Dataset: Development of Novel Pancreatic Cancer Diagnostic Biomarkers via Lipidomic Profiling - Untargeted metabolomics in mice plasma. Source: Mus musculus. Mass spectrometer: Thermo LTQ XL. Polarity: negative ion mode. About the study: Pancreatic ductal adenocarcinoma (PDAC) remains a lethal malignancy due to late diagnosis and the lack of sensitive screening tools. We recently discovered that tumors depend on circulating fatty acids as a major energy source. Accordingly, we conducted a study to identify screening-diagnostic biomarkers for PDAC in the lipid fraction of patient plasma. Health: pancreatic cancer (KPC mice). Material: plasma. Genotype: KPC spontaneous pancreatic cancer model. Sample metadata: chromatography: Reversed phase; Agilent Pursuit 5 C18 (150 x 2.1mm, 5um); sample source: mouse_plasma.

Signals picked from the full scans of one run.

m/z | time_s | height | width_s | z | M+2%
139.0 | 523 | 4.1e4 | 23 | - | -
201.1 | 523 | 3.7e4 | 34 | - | -
155.0 | 523 | 3.7e4 | 27 | - | -
271.2 | 523 | 3.3e4 | 43 | - | -
316.9 | 523 | 3.1e4 | 15 | - | -
159.1 | 523 | 2.8e4 | 7 | - | -
131.1 | 523 | 2.7e4 | 20 | - | -
113.0 | 524 | 3.3e5 | 23 | - | -
249.0 | 524 | 7.6e4 | 18 | - | -
229.2 | 524 | 3.6e4 | 7 | - | -
257.2 | 524 | 3.4e4 | 45 | - | -
215.1 | 524 | 2.5e4 | 6 | - | -
173.1 | 531 | 6.1e4 | 127 | - | -
229.1 | 531 | 3.3e4 | 26 | - | -
145.1 | 531 | 2.9e4 | 50 | - | -
241.1 | 531 | 2.9e4 | 10 | - | -
806.6 | 537 | 3.4e4 | 5 | - | -
199.0 | 539 | 3.1e4 | 30 | - | -
93.4 | 539 | 2.3e4 | 11 | - | -
173.0 | 539 | 3.7e5 | 26 | - | -
250.1 | 539 | 9.2e4 | 194 | - | -
111.0 | 539 | 6.2e4 | 118 | - | -
175.0 | 539 | 3.9e4 | 18 | - | -
193.0 | 539 | 3.8e4 | 14 | - | -
160.9 | 539 | 3.6e4 | 17 | - | -
138.0 | 539 | 3.0e4 | 67 | - | -
239.1 | 539 | 2.7e4 | 16 | - | -
832.6 | 543 | 7.9e4 | 12 | 1 | -
527.4 | 543 | 4.3e4 | 7 | - | -
103.0 | 543 | 2.8e4 | 10 | - | -
159.0 | 543 | 2.4e4 | 25 | - | -
855.7 | 551 | 3.7e4 | 10 | - | -
229.2 | 560 | 4.0e4 | 25 | - | -
271.2 | 560 | 3.6e4 | 77 | - | -
187.1 | 561 | 4.2e4 | 43 | - | -
313.3 | 561 | 3.0e4 | 24 | - | -
327.3 | 561 | 2.7e4 | 10 | - | -
690.6 | 569 | 4.0e4 | 8 | - | -
229.2 | 578 | 3.9e4 | 48 | - | -
527.4 | 578 | 8.3e4 | 8 | - | -
828.7 | 578 | 4.2e4 | 8 | - | -
684.6 | 578 | 3.4e4 | 5 | - | -
115.3 | 581 | 5.8e4 | 6 | - | -
93.4 | 581 | 3.7e4 | 5 | - | -
854.7 | 583 | 1.1e5 | 10 | 1 | -
710.6 | 583 | 3.1e4 | 2 | - | -
145.9 | 588 | 4.7e4 | 37 | - | -
77.2 | 588 | 3.7e4 | 15 | - | -
115.3 | 588 | 5.3e4 | 49 | - | -
299.3 | 588 | 3.7e4 | 57 | - | -
313.3 | 588 | 3.5e4 | 10 | - | -
327.3 | 589 | 3.1e4 | 3 | - | -
139.0 | 592 | 7.4e4 | 58 | - | -
257.2 | 592 | 4.0e4 | 72 | - | -
201.1 | 592 | 3.5e4 | 22 | - | -
285.2 | 593 | 4.2e4 | 70 | - | -
243.2 | 594 | 4.1e4 | 128 | - | -
571.5 | 598 | 1.5e5 | 10 | 1 | -
145.9 | 600 | 3.5e4 | 7 | - | -
113.0 | 601 | 7.2e5 | 58 | - | -
181.0 | 601 | 1.6e5 | 48 | - | -
316.9 | 601 | 1.5e5 | 42 | - | -
384.9 | 601 | 5.4e4 | 41 | - | -
249.0 | 605 | 3.0e5 | 46 | - | -
157.0 | 605 | 7.9e4 | 62 | - | -
155.0 | 605 | 7.2e4 | 57 | - | -
103.0 | 605 | 6.3e4 | 45 | - | -
238.9 | 605 | 5.1e4 | 35 | - | -
306.9 | 605 | 4.3e4 | 17 | - | -
127.0 | 607 | 2.7e4 | 16 | - | -
299.3 | 614 | 2.4e4 | 10 | - | -
201.1 | 616 | 2.5e4 | 17 | - | -
239.1 | 620 | 2.2e4 | 9 | - | -
187.1 | 621 | 4.0e4 | 83 | - | -
77.2 | 623 | 2.2e4 | 6 | - | -
857.7 | 623 | 9.8e4 | 13 | 1 | -
93.4 | 623 | 2.9e4 | 11 | - | -
77.2 | 624 | 3.2e4 | 7 | - | -
175.0 | 624 | 2.0e4 | 6 | - | -
698.6 | 627 | 3.1e4 | 6 | - | -
138.0 | 627 | 2.4e4 | 13 | - | -
641.6 | 633 | 4.3e4 | 15 | - | -
299.3 | 633 | 3.1e4 | 15 | - | -
201.1 | 633 | 2.4e4 | 15 | - | -
229.2 | 637 | 3.4e4 | 69 | - | -
313.3 | 637 | 2.6e4 | 5 | - | -
115.3 | 641 | 4.5e4 | 26 | - | -
285.2 | 641 | 3.0e4 | 19 | - | -
666.6 | 644 | 5.1e4 | 10 | - | -
682.6 | 644 | 4.9e4 | 11 | - | -
692.6 | 645 | 1.9e5 | 11 | 1 | -
285.2 | 656 | 3.2e4 | 83 | - | -
299.3 | 659 | 3.0e4 | 51 | - | -
257.2 | 668 | 4.0e4 | 85 | - | -
271.2 | 668 | 3.4e4 | 81 | - | -
201.1 | 668 | 2.5e4 | 6 | - | -
141.0 | 668 | 2.3e4 | 6 | - | -
201.1 | 681 | 2.3e4 | 7 | - | -
712.6 | 684 | 2.9e4 | 7 | - | -
115.3 | 688 | 3.3e4 | 27 | - | -
229.2 | 688 | 3.2e4 | 80 | - | -
77.2 | 688 | 2.3e4 | 5 | - | -
201.1 | 689 | 2.3e4 | 8 | - | -
313.3 | 691 | 2.5e4 | 48 | - | -
680.6 | 701 | 4.6e4 | 12 | - | -
599.5 | 705 | 2.4e5 | 11 | 1 | -
157.0 | 718 | 6.9e4 | 302 | - | -
243.2 | 718 | 2.8e4 | 11 | - | -
141.0 | 718 | 2.5e4 | 11 | - | -
138.0 | 730 | 2.6e4 | 22 | - | -
257.2 | 731 | 2.9e4 | 26 | - | -
115.3 | 732 | 3.1e4 | 10 | - | -
129.0 | 732 | 2.9e4 | 23 | - | -
187.0 | 732 | 2.9e4 | 38 | - | -
105.0 | 732 | 2.8e4 | 16 | - | -
141.0 | 738 | 2.4e4 | 11 | - | -
175.0 | 739 | 4.4e4 | 58 | - | -
127.0 | 739 | 2.6e4 | 21 | - | -
613.5 | 745 | 2.9e4 | 11 | - | -
243.2 | 748 | 3.1e4 | 38 | - | -
187.0 | 748 | 3.1e4 | 25 | - | -
257.2 | 748 | 3.1e4 | 26 | - | -
271.2 | 748 | 2.7e4 | 17 | - | -
285.2 | 750 | 2.8e4 | 18 | - | -
669.6 | 752 | 3.7e4 | 14 | - | -
115.3 | 752 | 3.4e4 | 14 | - | -
145.9 | 752 | 2.9e4 | 3 | - | -
115.3 | 769 | 3.3e4 | 34 | - | -
694.6 | 769 | 8.2e4 | 14 | 1 | -
684.6 | 769 | 2.7e4 | 5 | - | -
243.2 | 772 | 2.2e4 | 5 | - | -
299.3 | 776 | 2.9e4 | 129 | - | -
257.2 | 776 | 2.7e4 | 90 | - | -
187.0 | 778 | 2.3e4 | 9 | - | -
271.2 | 786 | 2.2e4 | 19 | - | -
175.0 | 808 | 1.8e4 | 7 | - | -
271.2 | 815 | 2.5e4 | 25 | - | -
313.3 | 815 | 2.1e4 | 15 | - | -
175.0 | 817 | 2.0e4 | 7 | - | -
173.1 | 825 | 2.4e4 | 8 | - | -
271.2 | 839 | 2.4e4 | 18 | - | -
313.3 | 842 | 2.4e4 | 21 | - | -
115.3 | 843 | 3.2e4 | 27 | - | -
243.2 | 843 | 2.4e4 | 70 | - | -
271.2 | 851 | 2.2e4 | 12 | - | -
175.0 | 854 | 2.3e4 | 28 | - | -
627.6 | 857 | 1.0e5 | 17 | 1 | -
173.1 | 863 | 2.8e4 | 18 | - | -
115.3 | 863 | 3.3e4 | 31 | - | -
271.2 | 870 | 2.4e4 | 33 | - | -
146.0 | 871 | 2.3e4 | 10 | - | -
257.2 | 873 | 2.8e4 | 133 | - | -
452.9 | 880 | 2.6e4 | 11 | - | -
187.0 | 880 | 2.0e4 | 5 | - | -
243.2 | 885 | 2.3e4 | 34 | - | -
313.3 | 892 | 2.4e4 | 9 | - | -
285.2 | 896 | 2.9e4 | 225 | - | -
229.2 | 896 | 2.6e4 | 140 | - | -
146.0 | 896 | 2.3e4 | 4 | - | -
173.1 | 903 | 2.4e4 | 9 | - | -
271.2 | 905 | 2.3e4 | 18 | - | -
187.0 | 907 | 2.1e4 | 5 | - | -
229.1 | 924 | 2.0e4 | 33 | - | -
115.3 | 935 | 3.1e4 | 61 | - | -
243.0 | 935 | 2.5e4 | 50 | - | -
299.3 | 935 | 2.4e4 | 11 | - | -
452.9 | 944 | 2.6e4 | 5 | - | -
229.1 | 947 | 2.1e4 | 9 | - | -
452.9 | 962 | 2.5e4 | 5 | - | -
173.1 | 962 | 2.4e4 | 16 | - | -
145.9 | 962 | 2.2e4 | 5 | - | -
271.2 | 970 | 2.3e4 | 10 | - | -
115.3 | 971 | 2.9e4 | 32 | - | -
452.9 | 972 | 2.9e4 | 6 | - | -
299.3 | 982 | 2.2e4 | 11 | - | -
187.0 | 990 | 2.0e4 | 6 | - | -
229.2 | 991 | 2.6e4 | 26 | - | -
115.3 | 997 | 2.6e4 | 6 | - | -
243.0 | 998 | 2.3e4 | 19 | - | -
115.3 | 1006 | 3.1e4 | 14 | - | -
285.2 | 1006 | 2.1e4 | 12 | - | -
257.2 | 1006 | 2.2e4 | 9 | - | -
271.2 | 1013 | 2.2e4 | 11 | - | -
145.9 | 1014 | 2.3e4 | 7 | - | -
187.0 | 1016 | 2.3e4 | 6 | - | -
115.3 | 1022 | 2.7e4 | 9 | - | -
139.0 | 1028 | 1.2e5 | 36 | - | -
97.0 | 1028 | 3.6e4 | 31 | - | -
219.0 | 1035 | 3.0e4 | 13 | - | -
229.0 | 1042 | 2.4e4 | 6 | - | -
238.9 | 1045 | 8.5e4 | 57 | - | -
306.9 | 1045 | 7.3e4 | 38 | - | -
141.0 | 1048 | 4.1e4 | 31 | - | -
113.0 | 1051 | 1.8e6 | 16 | - | -
155.0 | 1051 | 3.4e5 | 14 | - | -
129.0 | 1051 | 1.2e5 | 14 | - | -
181.0 | 1053 | 5.7e5 | 15 | - | -
452.9 | 1053 | 9.9e4 | 13 | - | -
249.0 | 1054 | 1.1e6 | 14 | - | -
316.9 | 1054 | 6.7e5 | 14 | - | -
